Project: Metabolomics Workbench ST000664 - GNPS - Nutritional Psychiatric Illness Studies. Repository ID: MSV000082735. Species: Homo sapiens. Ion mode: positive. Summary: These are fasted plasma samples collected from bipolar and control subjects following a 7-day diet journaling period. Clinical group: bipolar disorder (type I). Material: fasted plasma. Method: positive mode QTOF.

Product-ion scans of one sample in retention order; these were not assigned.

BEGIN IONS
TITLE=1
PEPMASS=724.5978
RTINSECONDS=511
249.110 2
296.123 13
313.273 5
369.337 3
451.336 9
465.393 11
467.405 10
479.377 3
493.422 15
495.442 33
521.454 76
523.471 53
549.486 15
575.490 3
689.572 3
707.488 6
707.572 8
722.270 4
724.600 100
END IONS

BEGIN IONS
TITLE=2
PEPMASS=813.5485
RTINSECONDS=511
184.074 62
217.018 58
264.268 6
615.625 4
619.522 100
633.633 13
795.684 37
813.547 11
END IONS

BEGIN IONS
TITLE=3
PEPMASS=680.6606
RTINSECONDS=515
59.064 3
263.237 7
381.300 6
383.315 71
407.315 100
409.330 8
435.345 5
547.471 6
575.502 95
END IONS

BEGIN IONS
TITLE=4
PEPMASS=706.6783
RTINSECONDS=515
59.063 13
184.076 1
263.239 1
264.271 1
407.315 3
409.330 23
411.345 2
435.345 28
437.361 1
463.377 3
489.391 4
491.403 1
517.426 2
519.439 5
523.464 1
545.453 3
573.485 28
601.514 2
630.615 4
648.627 1
689.572 4
706.677 100
END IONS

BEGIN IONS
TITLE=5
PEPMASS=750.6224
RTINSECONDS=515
439.379 7
465.394 4
491.408 11
493.420 7
505.396 3
519.435 15
521.455 31
547.470 80
549.487 40
575.502 12
733.592 6
750.620 100
END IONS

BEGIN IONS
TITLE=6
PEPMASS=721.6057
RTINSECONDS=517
59.064 22
321.211 2
339.215 1
580.538 1
604.602 2
661.502 4
719.287 1
721.603 100
END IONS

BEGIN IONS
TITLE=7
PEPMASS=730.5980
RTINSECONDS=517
107.969 1
184.072 1
203.185 1
287.235 2
295.246 1
313.261 1
339.284 3
361.242 1
383.314 7
385.337 1
409.334 9
411.334 2
411.349 4
431.312 1
433.327 2
435.364 1
457.321 1
457.335 5
459.337 3
459.354 1
485.360 1
519.426 1
519.445 1
543.441 1
545.450 2
547.473 9
571.480 4
597.483 3
625.512 3
645.541 25
648.522 2
665.422 1
668.538 1
695.618 2
713.566 5
730.594 100
END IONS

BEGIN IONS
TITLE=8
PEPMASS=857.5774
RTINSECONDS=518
116.969 6
184.073 10
185.073 3
195.036 100
762.494 11
762.534 6
774.540 10
774.567 4
792.543 3
792.560 9
797.470 7
797.611 3
799.601 5
837.704 3
839.712 10
840.676 5
857.590 63
END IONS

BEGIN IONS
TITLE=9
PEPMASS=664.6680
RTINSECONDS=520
59.063 15
266.283 1
278.283 1
279.286 2
280.294 1
365.317 1
496.268 1
552.343 1
588.615 1
606.621 1
628.605 1
629.541 4
645.634 1
646.637 13
647.546 2
662.567 1
664.668 100
END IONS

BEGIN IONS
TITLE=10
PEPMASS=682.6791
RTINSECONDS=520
59.063 23
383.316 2
384.318 2
385.315 2
385.336 1
407.315 2
408.318 4
409.325 4
549.476 1
576.512 1
577.506 8
606.615 3
624.624 4
647.569 2
647.589 1
665.567 1
680.470 1
682.677 100
END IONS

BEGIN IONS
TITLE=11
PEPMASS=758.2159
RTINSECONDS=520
147.067 2
149.046 1
184.073 10
207.034 1
221.084 3
281.051 11
295.105 1
299.058 2
326.966 2
341.019 7
355.072 6
400.990 1
415.036 5
429.091 10
474.996 1
503.108 11
698.464 1
741.188 1
758.216 100
END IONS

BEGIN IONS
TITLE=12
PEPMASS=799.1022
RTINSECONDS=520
59.063 3
217.018 57
411.046 100
551.500 7
587.052 7
605.073 30
799.100 15
END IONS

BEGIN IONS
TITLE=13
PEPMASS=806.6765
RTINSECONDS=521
184.073 16
195.036 17
196.038 2
313.273 2
491.413 3
493.428 5
495.441 3
507.400 9
509.418 4
519.440 5
521.459 7
533.418 19
535.439 8
537.455 2
547.462 2
549.475 4
549.491 2
561.454 10
563.466 4
573.483 3
575.503 9
577.516 6
589.480 7
591.497 5
619.527 3
672.632 2
721.469 2
744.580 2
746.584 9
746.630 1
747.476 4
747.496 2
771.638 3
771.664 2
789.655 16
806.679 100
END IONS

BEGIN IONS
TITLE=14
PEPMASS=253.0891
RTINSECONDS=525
59.063 47
88.938 3
116.969 79
134.978 6
195.036 100
253.089 13
END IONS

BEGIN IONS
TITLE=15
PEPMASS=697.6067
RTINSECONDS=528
59.063 25
293.211 2
294.215 1
311.220 2
312.228 1
369.351 10
370.354 17
582.543 1
680.555 1
680.569 2
695.366 1
697.606 100
END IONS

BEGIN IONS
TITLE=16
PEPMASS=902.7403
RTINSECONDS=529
59.062 1
184.076 2
195.039 1
253.088 1
293.210 1
313.275 1
339.280 1
549.487 3
573.497 1
574.488 1
575.498 13
577.516 2
591.498 3
593.505 1
601.517 5
603.455 3
603.534 2
605.477 6
629.474 13
631.488 1
671.502 1
843.585 1
843.611 3
843.636 2
844.687 1
867.702 6
885.687 2
885.723 4
899.884 1
902.735 100
END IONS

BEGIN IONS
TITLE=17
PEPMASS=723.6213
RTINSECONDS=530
59.063 21
323.225 24
341.236 5
369.350 2
370.357 2
379.253 3
397.261 2
524.467 2
607.501 1
663.516 36
706.500 2
723.620 100
END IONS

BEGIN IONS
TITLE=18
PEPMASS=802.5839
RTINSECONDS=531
184.073 27
247.069 4
267.266 11
313.273 3
341.304 55
359.314 74
427.251 100
483.386 25
491.409 27
493.422 28
517.428 5
519.439 6
543.438 7
545.459 14
547.466 6
561.454 3
571.470 36
573.485 31
575.502 30
599.497 26
601.513 6
767.617 7
785.556 16
785.624 24
END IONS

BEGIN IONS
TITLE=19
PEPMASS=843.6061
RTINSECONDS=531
59.063 10
124.999 2
184.073 67
217.017 30
218.020 10
551.508 4
647.549 4
647.574 2
648.552 6
648.580 6
649.561 48
664.520 2
723.533 12
783.577 4
785.560 4
785.585 9
785.611 4
825.728 3
843.594 100
END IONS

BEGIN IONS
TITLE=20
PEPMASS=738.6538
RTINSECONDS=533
59.064 5
100.114 9
114.091 10
195.998 2
338.204 19
341.298 8
356.198 3
381.312 6
412.225 8
412.241 19
430.253 3
493.381 2
507.451 3
523.455 3
537.478 3
551.522 2
579.514 4
580.513 4
607.552 26
678.486 42
678.526 4
703.433 4
703.589 4
720.499 5
720.537 4
720.643 5
720.679 2
738.649 100
END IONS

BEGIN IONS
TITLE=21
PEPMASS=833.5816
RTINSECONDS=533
116.968 8
184.067 5
195.035 100
196.042 5
397.377 4
398.379 4
522.469 6
535.439 10
536.430 6
538.444 6
548.462 6
550.490 4
551.493 3
559.431 6
560.429 15
560.450 8
561.441 5
562.468 4
575.499 12
576.501 16
577.512 6
587.460 5
588.470 7
590.469 4
616.505 6
647.545 4
816.670 15
816.696 8
END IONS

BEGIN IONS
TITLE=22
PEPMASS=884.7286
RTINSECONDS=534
259.065 3
260.069 1
521.461 1
523.465 3
545.450 1
547.465 5
549.482 3
552.504 1
563.462 3
569.463 1
571.468 6
573.484 5
574.478 1
575.497 2
585.441 1
587.462 19
589.484 15
591.497 2
593.495 2
593.509 1
597.478 5
599.497 7
611.467 3
613.479 11
615.494 2
623.492 1
625.514 1
647.559 2
648.573 1
831.721 1
849.645 2
849.693 12
867.699 17
867.754 2
881.904 1
884.723 100
END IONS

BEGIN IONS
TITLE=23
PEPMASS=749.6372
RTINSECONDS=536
59.063 12
264.266 4
282.280 1
433.347 2
475.346 1
476.340 1
496.450 1
549.482 2
550.488 6
602.624 1
607.547 1
609.568 1
614.609 2
632.623 14
632.661 1
650.613 2
650.641 2
747.212 1
749.628 100
END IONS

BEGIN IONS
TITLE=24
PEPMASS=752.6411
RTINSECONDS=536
479.369 5
493.424 4
495.441 12
521.454 17
523.469 48
549.486 100
551.500 18
577.516 6
735.608 6
752.634 67
END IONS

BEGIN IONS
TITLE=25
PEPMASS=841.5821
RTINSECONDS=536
217.017 51
647.553 100
841.580 88
END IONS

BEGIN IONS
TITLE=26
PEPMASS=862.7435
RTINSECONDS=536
237.083 4
261.222 3
545.453 8
547.470 17
549.484 19
571.469 14
573.485 23
575.498 10
591.495 3
599.499 11
804.676 6
809.691 7
827.704 100
844.738 4
845.715 8
862.740 89
END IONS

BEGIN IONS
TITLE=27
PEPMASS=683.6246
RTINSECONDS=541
59.063 31
383.314 5
384.319 6
409.329 10
410.333 14
412.349 1
437.358 2
438.369 3
496.442 2
523.469 3
524.473 14
550.489 1
577.514 2
578.522 14
683.620 100
END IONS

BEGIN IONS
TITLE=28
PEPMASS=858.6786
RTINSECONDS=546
116.968 4
184.074 14
185.078 4
195.036 44
277.216 4
523.464 11
545.452 6
547.467 65
549.483 85
559.424 8
559.450 4
561.446 13
563.458 5
573.481 23
575.501 19
585.450 43
587.465 28
591.502 4
599.503 12
601.510 14
613.475 25
627.530 5
646.651 5
759.586 4
763.495 3
763.514 11
775.536 12
793.528 8
793.556 8
823.590 3
823.684 19
841.682 100
END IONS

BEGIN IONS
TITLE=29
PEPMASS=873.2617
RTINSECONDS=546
59.063 9
184.073 5
185.075 1
195.036 4
521.451 1
575.500 1
576.506 1
599.506 1
813.576 1
837.662 1
838.693 1
855.680 1
855.723 1
856.672 1
870.473 1
873.261 100
END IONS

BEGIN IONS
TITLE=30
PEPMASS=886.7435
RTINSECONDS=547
195.036 1
279.230 1
523.473 1
547.465 3
549.483 3
551.503 1
571.470 2
573.483 20
575.499 5
577.514 2
587.462 6
589.478 30
591.495 8
595.466 1
599.500 10
601.513 1
613.477 8
615.493 17
617.513 2
851.705 9
869.710 15
886.740 100
END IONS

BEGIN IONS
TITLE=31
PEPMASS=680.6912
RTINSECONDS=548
59.064 13
147.116 3
233.222 3
264.277 5
277.220 6
287.276 4
295.225 5
365.321 7
367.336 20
369.351 100
383.325 6
407.347 6
495.252 6
495.265 12
551.328 19
607.384 30
621.034 3
622.644 7
645.527 8
645.560 30
662.670 9
663.452 81
663.569 7
680.699 66
END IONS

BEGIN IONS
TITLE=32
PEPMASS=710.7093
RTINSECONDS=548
59.063 12
409.341 1
411.347 1
412.357 1
436.349 1
437.357 3
438.363 1
439.368 2
439.385 1
465.387 3
465.407 1
467.404 1
493.425 3
521.457 4
522.466 1
524.481 2
525.475 2
535.477 1
549.487 1
550.488 1
551.490 3
551.512 1
577.511 1
634.655 1
652.630 1
652.674 2
675.577 1
693.592 2
708.458 1
710.708 100
END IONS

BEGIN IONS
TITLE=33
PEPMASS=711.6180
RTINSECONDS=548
59.063 55
60.069 2
155.141 2
325.218 6
343.224 14
437.369 5
438.372 9
439.379 11
440.361 7
440.382 9
452.375 4
465.389 10
466.401 7
467.407 3
468.413 4
493.421 13
494.426 23
521.430 2
521.440 4
521.463 3
522.462 14
525.463 5
526.480 4
536.497 2
552.493 3
635.647 5
653.666 15
694.615 10
709.397 3
709.427 5
711.626 100
END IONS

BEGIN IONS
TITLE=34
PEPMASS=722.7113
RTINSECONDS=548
59.063 12
263.237 5
313.272 2
369.346 4
423.346 18
425.361 46
435.345 12
437.365 10
449.362 20
451.375 20
463.376 21
465.392 3
467.398 2
477.393 31
479.406 4
481.419 3
491.415 3
493.424 4
505.428 5
507.432 3
519.443 4
521.453 27
533.460 3
535.466 9
547.469 32
549.489 17
561.488 20
575.497 17
589.518 19
603.523 6
646.639 5
687.602 4
705.507 5
705.604 3
720.297 2
722.710 100
END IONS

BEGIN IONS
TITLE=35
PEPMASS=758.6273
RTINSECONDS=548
184.073 74
437.362 5
461.361 9
485.361 17
487.378 4
535.469 15
547.473 3
575.499 100
577.520 9
599.501 4
723.596 5
741.602 11
END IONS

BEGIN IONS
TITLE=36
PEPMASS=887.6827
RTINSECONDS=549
59.062 5
195.034 5
261.221 6
279.233 5
429.383 9
547.471 9
548.472 12
549.484 8
550.487 13
564.474 5
566.482 9
572.481 6
573.486 46
574.492 72
575.500 9
576.507 25
577.518 6
587.464 19
588.470 32
589.482 49
590.486 100
591.492 32
592.500 49
596.465 8
599.505 19
600.504 41
601.518 9
602.520 16
613.482 32
614.486 72
615.495 25
616.501 52
618.515 7
642.508 8
852.713 44
870.726 100
END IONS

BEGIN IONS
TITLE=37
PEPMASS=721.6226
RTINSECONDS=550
59.063 62
142.948 9
184.074 15
268.293 9
268.314 9
365.319 21
451.209 16
451.232 16
537.479 59
538.496 25
538.512 25
580.517 26
580.542 18
622.619 18
622.645 93
634.654 14
648.555 19
661.277 5
672.490 24
686.610 38
686.636 29
704.533 100
704.624 39
END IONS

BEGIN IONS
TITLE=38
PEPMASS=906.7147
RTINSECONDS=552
59.063 7
184.073 13
337.275 5
517.416 4
551.502 8
575.500 8
577.516 22
578.523 13
579.520 12
595.470 37
597.484 100
599.499 10
603.535 5
607.487 10
609.444 7
611.462 9
615.488 4
621.483 8
633.503 17
647.497 3
675.523 10
711.579 3
712.572 5
871.736 21
889.713 50
END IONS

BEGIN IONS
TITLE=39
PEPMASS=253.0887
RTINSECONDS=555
59.063 48
116.969 73
134.978 6
195.036 100
253.090 12
END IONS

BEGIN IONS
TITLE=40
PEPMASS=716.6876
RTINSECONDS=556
59.063 41
434.323 1
438.359 1
459.338 2
460.346 2
578.513 1
600.501 2
714.290 1
716.686 100
END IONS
